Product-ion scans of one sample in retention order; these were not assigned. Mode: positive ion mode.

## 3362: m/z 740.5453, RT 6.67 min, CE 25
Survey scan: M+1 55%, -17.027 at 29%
S (above 33% of base peak): 88.1124

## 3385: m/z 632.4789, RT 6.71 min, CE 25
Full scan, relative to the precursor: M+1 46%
S (above 33% of base peak): 102.1279

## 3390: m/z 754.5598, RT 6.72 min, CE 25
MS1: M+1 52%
S (above 33% of base peak): 102.1279 | W (below 8%): 119.0855

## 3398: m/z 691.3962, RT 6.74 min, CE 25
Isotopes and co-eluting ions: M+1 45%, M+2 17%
S (above 33% of base peak): 184.0730 / 691.3955 | W (below 8%): 86.0966 / 102.1277 / 172.8399

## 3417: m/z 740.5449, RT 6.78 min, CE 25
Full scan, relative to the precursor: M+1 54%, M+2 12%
S (above 33% of base peak): 88.1124 | W (below 8%): 184.0729

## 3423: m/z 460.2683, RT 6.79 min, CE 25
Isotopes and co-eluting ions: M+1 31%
S (above 33% of base peak): 119.0855 | M (8-33%): 135.0801 / 415.2086 | W (below 8%): 129.0543 / 281.1372 / 301.2109

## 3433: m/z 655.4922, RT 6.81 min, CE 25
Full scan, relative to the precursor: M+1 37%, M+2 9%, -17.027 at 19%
S (above 33% of base peak): 655.4895 | M (8-33%): 119.0855 / 120.0888 / 319.2233 | W (below 8%): 121.0921 / 163.8649 / 337.2729 / 375.2491

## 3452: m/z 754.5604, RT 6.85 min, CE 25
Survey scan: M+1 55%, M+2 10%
S (above 33% of base peak): 102.1280 | M (8-33%): 184.0730

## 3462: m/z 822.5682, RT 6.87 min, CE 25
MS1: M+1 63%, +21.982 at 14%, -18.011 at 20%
S (above 33% of base peak): 184.0729 | M (8-33%): 339.2885 / 340.2917 | W (below 8%): 86.0968 / 385.2727 / 386.2762 / 639.4930 / 763.4853 / 804.5523 / 822.5588

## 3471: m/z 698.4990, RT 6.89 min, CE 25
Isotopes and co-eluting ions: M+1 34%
S (above 33% of base peak): 119.0855 | W (below 8%): 129.0544 / 135.0802 / 385.2934 / 653.4413 / 698.5019

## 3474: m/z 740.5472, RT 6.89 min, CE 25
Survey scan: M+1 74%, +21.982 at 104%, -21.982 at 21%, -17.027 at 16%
S (above 33% of base peak): 88.1124 / 184.0730 | W (below 8%): 119.0856 / 330.2774

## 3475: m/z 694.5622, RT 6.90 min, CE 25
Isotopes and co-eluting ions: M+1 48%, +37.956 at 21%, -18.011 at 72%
S (above 33% of base peak): 81.0702 / 88.1124 / 91.0537 / 95.0856 / 123.1171 / 184.0726 / 188.9371 / 189.0353 / 229.8056 / 337.2733 / 363.3065 / 491.3761

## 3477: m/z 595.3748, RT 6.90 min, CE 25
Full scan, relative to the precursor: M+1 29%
S (above 33% of base peak): 81.0702 / 91.9973 / 93.0702 / 119.0005 / 130.9532 / 134.0697 / 184.0731 / 226.8571 / 269.1680 / 301.2258 / 339.1907 / 345.1742 / 363.1847 / 435.3495 / 483.8575

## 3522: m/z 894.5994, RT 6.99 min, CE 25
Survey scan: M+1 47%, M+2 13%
S (above 33% of base peak): 184.0729 | M (8-33%): 86.0967 / 643.4678 / 767.4612 / 826.5339 | W (below 8%): 146.9814

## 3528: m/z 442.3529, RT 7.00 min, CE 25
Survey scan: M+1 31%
S (above 33% of base peak): 442.3528 | M (8-33%): 91.0545 / 350.2902 | W (below 8%): 245.2007 / 301.2367

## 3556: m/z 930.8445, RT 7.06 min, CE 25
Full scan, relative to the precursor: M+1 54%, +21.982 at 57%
S (above 33% of base peak): 81.0703 / 102.1283 / 110.9456 / 184.0737 / 241.1184 / 338.8143 / 339.2870 / 340.2913 / 393.7016 / 463.2349 / 512.7324 / 601.5182 / 603.5304 / 631.5643 / 735.4523 / 736.4653 / 794.5251

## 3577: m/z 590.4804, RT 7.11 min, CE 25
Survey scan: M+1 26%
S (above 33% of base peak): 334.2398 / 352.2505 | M (8-33%): 124.0062 / 572.4686 | W (below 8%): 348.2555 / 366.2668 / 531.2467

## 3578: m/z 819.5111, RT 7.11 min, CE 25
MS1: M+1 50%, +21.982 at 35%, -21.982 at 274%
S (above 33% of base peak): 120.9660 / 184.0730 / 339.2882 / 383.2544 / 459.2472 / 481.2315 | M (8-33%): 185.0767 / 361.2719 / 819.5026 | W (below 8%): 86.0969 / 121.1012 / 195.0026 / 337.2732 / 760.4168

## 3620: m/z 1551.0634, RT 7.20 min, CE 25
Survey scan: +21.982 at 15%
S (above 33% of base peak): 184.0730 | M (8-33%): 780.5517 / 781.5556 | W (below 8%): 86.0968 / 185.0763

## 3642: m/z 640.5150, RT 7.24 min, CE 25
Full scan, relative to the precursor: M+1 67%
S (above 33% of base peak): 338.3407 / 640.5142 | M (8-33%): 299.0612 | W (below 8%): 88.0759 / 160.1212 / 223.0631 / 225.0434 / 297.0811 / 301.2368 / 327.0915 / 383.1005

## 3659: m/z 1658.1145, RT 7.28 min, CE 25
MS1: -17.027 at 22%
S (above 33% of base peak): 184.0730 | W (below 8%): 86.0968 / 185.0763 / 804.5524 / 805.5555 / 854.5684 / 855.5707

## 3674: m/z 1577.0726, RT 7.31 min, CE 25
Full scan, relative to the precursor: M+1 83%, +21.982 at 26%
S (above 33% of base peak): 184.0730 | M (8-33%): 804.5526 | W (below 8%): 86.0968

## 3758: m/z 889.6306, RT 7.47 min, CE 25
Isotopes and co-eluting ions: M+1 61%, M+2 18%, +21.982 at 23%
S (above 33% of base peak): 442.2942 / 759.5687 / 871.6207 | M (8-33%): 126.0548 / 184.0730 / 261.1261 / 519.3239 / 682.5394 | W (below 8%): 114.0372 / 132.0477 / 149.0740 / 307.2409 / 325.2513 / 335.2354 / 353.2464 / 424.2837 / 501.3125

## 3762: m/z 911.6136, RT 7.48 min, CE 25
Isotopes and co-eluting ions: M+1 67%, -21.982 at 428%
S (above 33% of base peak): 911.6125 | W (below 8%): 227.8915 / 227.9201 / 781.5524 / 893.5983

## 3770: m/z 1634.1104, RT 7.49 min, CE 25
S (above 33% of base peak): 184.0729 | W (below 8%): 86.0968 / 185.0763 / 804.5508 / 805.5552 / 830.5668 / 831.5710

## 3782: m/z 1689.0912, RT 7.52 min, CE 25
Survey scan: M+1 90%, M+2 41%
S (above 33% of base peak): 184.0730 | M (8-33%): 830.5682 | W (below 8%): 86.0969

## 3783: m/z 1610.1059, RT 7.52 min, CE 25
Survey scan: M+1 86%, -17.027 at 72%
S (above 33% of base peak): 184.0730 | M (8-33%): 780.5525 / 830.5679 | W (below 8%): 86.0968

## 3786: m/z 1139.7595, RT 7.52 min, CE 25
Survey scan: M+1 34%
S (above 33% of base peak): 219.1742 / 563.2263 / 564.2302 / 619.2899 / 620.2928 / 675.3514 / 676.3553 / 730.2925 / 731.4150 / 732.4176 / 788.4785 | M (8-33%): 220.1772 / 415.1728 / 729.2896 / 786.3584 / 787.4806 / 843.5408 / 844.5432

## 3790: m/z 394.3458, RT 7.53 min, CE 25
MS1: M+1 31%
S (above 33% of base peak): 394.3459 | W (below 8%): 98.5825

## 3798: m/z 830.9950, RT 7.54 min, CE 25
S (above 33% of base peak): 184.0729 | W (below 8%): 86.0968 / 185.0762

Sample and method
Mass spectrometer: Thermo Q Exactive Plus Orbitrap
Method: positive mode, reversed phase C18
Run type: pooled QC
Run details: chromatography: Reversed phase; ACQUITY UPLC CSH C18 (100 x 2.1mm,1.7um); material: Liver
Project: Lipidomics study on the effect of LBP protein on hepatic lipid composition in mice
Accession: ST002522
